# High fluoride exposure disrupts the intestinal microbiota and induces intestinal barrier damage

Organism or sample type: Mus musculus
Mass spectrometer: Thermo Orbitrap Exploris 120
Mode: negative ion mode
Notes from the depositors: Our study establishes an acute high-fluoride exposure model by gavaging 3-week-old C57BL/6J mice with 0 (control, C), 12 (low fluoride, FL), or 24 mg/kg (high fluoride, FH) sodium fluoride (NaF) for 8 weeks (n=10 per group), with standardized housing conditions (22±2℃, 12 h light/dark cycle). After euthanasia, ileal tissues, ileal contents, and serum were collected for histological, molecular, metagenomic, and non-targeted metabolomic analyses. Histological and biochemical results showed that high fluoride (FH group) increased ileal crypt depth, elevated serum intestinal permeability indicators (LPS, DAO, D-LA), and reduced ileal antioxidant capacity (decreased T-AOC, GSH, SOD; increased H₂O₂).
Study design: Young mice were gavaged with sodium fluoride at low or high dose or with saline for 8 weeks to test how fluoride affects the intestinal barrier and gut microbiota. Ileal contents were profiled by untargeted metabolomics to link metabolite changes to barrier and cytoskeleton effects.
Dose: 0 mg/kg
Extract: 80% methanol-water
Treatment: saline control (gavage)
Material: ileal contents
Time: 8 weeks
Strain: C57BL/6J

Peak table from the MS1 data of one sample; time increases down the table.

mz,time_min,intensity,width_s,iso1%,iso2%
281.1389,4.26,1.4e6,2,23,-
234.1131,4.26,1.1e6,2,17,-
383.0433,4.26,5.0e5,5,-,-
594.2401,4.26,2.4e6,16,33,-
592.2613,4.26,8.8e5,4,-,-
297.6151,4.27,3.0e6,14,-,-
558.2735,4.27,5.9e5,4,-,-
175.0244,4.27,5.2e5,2,-,-
938.5653,4.27,4.3e5,4,77,-
452.3004,4.27,4.2e5,2,-,-
401.2535,4.27,3.8e5,4,-,-
517.2817,4.27,2.1e6,4,27,-
513.2510,4.27,9.5e5,4,-,-
494.3108,4.27,7.5e5,2,-,-
582.2706,4.27,6.4e5,4,-,-
537.2711,4.28,7.5e5,2,38,-
979.5918,4.28,1.1e6,2,50,20
540.7728,4.28,8.8e5,2,-,-
523.2830,4.28,5.6e5,3,-,-
581.2978,4.28,4.7e5,2,-,-
484.2731,4.29,1.8e6,4,30,-
363.2167,4.29,8.5e5,3,30,-
500.2768,4.29,6.7e5,2,-,-
614.2083,4.29,6.5e5,5,-,-
418.2259,4.29,4.6e5,7,-,-
527.2957,4.29,4.2e5,2,-,-
506.3111,4.29,9.8e5,2,32,-
541.2468,4.29,9.3e5,5,32,-
564.2258,4.29,6.5e5,3,41,-
476.2314,4.29,3.9e5,3,-,-
500.7598,4.29,1.8e6,3,50,-
922.5703,4.29,1.1e6,2,58,-
872.5878,4.29,1.0e6,2,50,-
475.2684,4.29,5.1e5,3,-,-
895.5932,4.29,4.7e5,2,86,-
413.1631,4.29,3.9e5,8,-,-
443.2561,4.30,2.4e6,2,31,28
815.5665,4.30,1.4e6,2,58,14
525.2151,4.30,5.4e5,3,32,-
829.5452,4.30,4.1e5,2,48,-
511.3270,4.30,1.2e6,3,25,-
508.2926,4.30,5.7e5,2,-,-
199.8046,4.31,1.9e6,26,-,-
457.2354,4.31,5.2e5,4,27,-
201.8016,4.31,4.4e5,12,-,-
561.3170,4.31,1.2e6,2,38,16
446.2749,4.31,8.6e5,2,28,-
153.8683,4.31,7.7e5,14,-,-
449.2747,4.31,7.1e5,4,-,-
557.2997,4.31,5.9e5,2,58,-
439.2688,4.31,5.3e5,4,36,-
456.2593,4.32,1.2e6,2,27,-
432.2417,4.32,5.6e5,5,-,-
402.1946,4.32,7.4e5,3,-,-
571.3147,4.32,6.8e5,2,-,-
452.3006,4.32,6.6e5,2,-,-
257.0451,4.32,6.1e5,2,-,-
155.8653,4.32,5.0e5,12,-,-
503.3005,4.33,1.5e6,4,34,-
562.2107,4.33,5.6e5,2,38,-
551.3265,4.33,5.3e5,5,56,-
465.2249,4.33,5.3e5,5,-,-
389.1629,4.34,8.8e5,6,-,-
112.9854,4.34,8.7e5,83,-,-
572.3494,4.34,8.3e5,5,14,-
499.7521,4.34,7.2e5,2,52,-
465.2483,4.34,6.0e5,8,-,-
430.2259,4.34,5.7e5,4,-,-
606.3199,4.34,4.6e5,4,38,-
650.2994,4.34,2.0e6,4,36,10
468.2169,4.35,1.3e6,2,-,-
419.2425,4.35,5.8e5,5,-,-
559.3002,4.35,7.5e5,3,35,-
663.3370,4.35,3.9e5,3,44,-
440.2104,4.36,7.0e5,5,32,-
492.2959,4.36,4.8e5,3,-,-
192.9285,4.36,4.0e5,14,-,-
450.2847,4.36,3.9e5,2,35,-
440.2645,4.36,4.1e5,1,-,-
489.3219,4.37,5.2e5,4,33,-
397.1857,4.37,4.4e5,3,-,-
393.1944,4.37,3.0e6,6,19,-
329.2328,4.37,1.7e6,2,19,-
231.9312,4.37,6.0e5,37,-,-
420.2419,4.37,5.6e5,5,-,-
670.2682,4.37,3.9e5,4,-,-
439.2814,4.38,3.0e6,2,24,5
547.3856,4.38,6.4e5,2,35,-
429.2519,4.38,4.2e5,2,-,-
523.1449,4.38,4.1e5,3,-,-
585.1453,4.38,4.0e5,3,-,-
373.2587,4.38,6.9e5,3,23,-
510.2527,4.38,6.2e5,5,31,-
313.1191,4.38,4.3e5,2,-,-
393.2274,4.38,3.9e5,8,-,-
556.3308,4.39,3.2e6,6,38,-
554.3152,4.39,3.2e6,6,35,-
443.3116,4.39,9.6e5,1,21,-
393.2758,4.39,6.0e5,2,33,-
411.2380,4.39,5.7e5,3,25,-
565.3021,4.39,4.8e5,3,58,-
519.2955,4.39,4.6e5,6,42,-
537.3060,4.39,4.4e5,3,-,-
599.3428,4.39,3.0e6,2,34,10
521.3231,4.39,1.6e6,2,38,-
539.3217,4.39,1.5e6,2,43,10
501.2844,4.39,1.3e6,4,28,-
341.1961,4.39,1.1e6,3,21,-
405.1879,4.39,5.9e5,2,31,-
525.2519,4.39,4.3e5,6,-,-
503.2496,4.39,3.9e5,3,-,-
479.2997,4.40,5.2e5,5,-,-
416.2103,4.40,6.0e5,6,-,-
539.1941,4.40,4.7e5,2,-,-
286.6034,4.41,7.3e5,12,31,-
535.3257,4.41,5.2e5,3,-,-
982.5548,4.41,1.1e6,2,73,48
508.2743,4.41,4.8e5,7,-,-
509.2182,4.42,1.7e6,7,-,-
590.2454,4.42,3.0e6,4,27,9
847.5559,4.42,2.5e6,2,53,20
459.2510,4.42,2.3e6,3,28,39
543.2622,4.42,2.2e6,5,-,-
547.2679,4.42,9.4e5,4,-,-
552.2991,4.42,7.6e5,7,42,-
486.2693,4.42,6.1e5,5,-,-
425.2802,4.42,5.0e5,2,-,-
845.5411,4.42,4.3e5,2,-,-
393.1745,4.42,4.2e5,2,-,-
215.1285,4.42,3.8e5,3,-,-
508.7578,4.43,1.8e6,2,45,-
541.2099,4.43,1.6e6,7,-,-
101.2805,4.43,7.6e5,2,-,-
271.0605,4.43,5.7e5,3,-,-
830.5493,4.43,5.3e5,2,-,-
448.3064,4.43,5.0e5,2,-,-
101.3922,4.43,4.9e5,3,-,-
380.9732,4.43,4.7e5,5,-,-
994.6230,4.43,4.2e5,1,-,-
121.8073,4.43,4.0e5,6,-,-
443.2562,4.43,3.0e6,4,30,36
588.1635,4.43,1.7e6,7,-,-
536.3210,4.43,1.3e6,2,41,-
425.1663,4.43,1.1e6,7,-,-
121.8104,4.43,9.7e5,5,-,-
978.6282,4.43,9.0e5,3,60,-
99.6149,4.43,7.5e5,2,-,-
431.1731,4.43,7.4e5,2,-,-
997.4626,4.43,5.1e5,6,-,-
917.5037,4.43,4.3e5,3,-,-
755.2725,4.43,4.1e5,2,-,-
992.5053,4.44,2.6e6,4,60,22
476.3005,4.44,1.7e6,3,37,-
500.7594,4.44,1.7e6,3,47,-
99.5036,4.44,1.6e6,3,-,-
431.6425,4.44,1.0e6,2,26,-
367.2250,4.44,8.2e5,2,-,-
487.5204,4.44,6.7e5,3,-,-
467.2417,4.44,5.1e5,8,-,-
964.5443,4.44,4.8e5,3,70,-
973.4649,4.44,4.5e5,4,-,-
539.0978,4.44,1.2e6,2,42,-
975.5481,4.44,8.3e5,3,56,38
533.2420,4.44,7.2e5,5,-,-
427.3165,4.44,7.0e5,2,-,-
785.5668,4.44,6.8e5,1,-,-
117.0191,4.44,6.1e5,111,-,-
449.1815,4.44,5.7e5,3,-,-
289.1205,4.44,5.5e5,16,-,-
865.5233,4.45,2.0e6,2,62,24
525.2154,4.45,1.5e6,3,35,-
739.5348,4.45,9.3e5,2,-,-
431.8828,4.45,8.5e5,3,-,-
501.7621,4.45,5.2e5,3,-,-
433.8799,4.45,4.2e5,3,-,-
409.2858,4.45,1.7e6,3,19,-
533.3115,4.45,1.4e6,10,-,-
507.2043,4.45,5.8e5,4,-,-
475.2665,4.45,4.7e5,5,-,-
555.2109,4.45,3.9e5,3,-,-
242.1757,4.45,2.1e6,2,-,-
429.8858,4.45,1.1e6,3,-,-
394.2434,4.45,5.6e5,3,-,-
441.1616,4.45,4.2e5,7,-,-
439.1782,4.45,3.9e5,5,-,-
488.3094,4.46,1.1e6,3,-,-
977.6178,4.46,1.0e6,2,-,-
329.0657,4.46,8.5e5,2,-,-
517.3167,4.46,8.4e5,3,44,-
542.2121,4.46,6.1e5,4,-,-
590.1647,4.46,5.5e5,4,-,-
993.6141,4.46,4.3e5,2,-,-
455.2467,4.46,5.6e5,4,-,-
136.8914,4.47,1.5e6,8,-,-
605.3083,4.47,8.4e5,2,-,-
251.0953,4.47,8.1e5,5,-,-
442.2796,4.47,5.0e5,5,-,-
496.3269,4.47,1.5e6,2,32,-
938.5670,4.47,7.0e5,3,82,-
135.8945,4.47,6.9e5,8,-,-
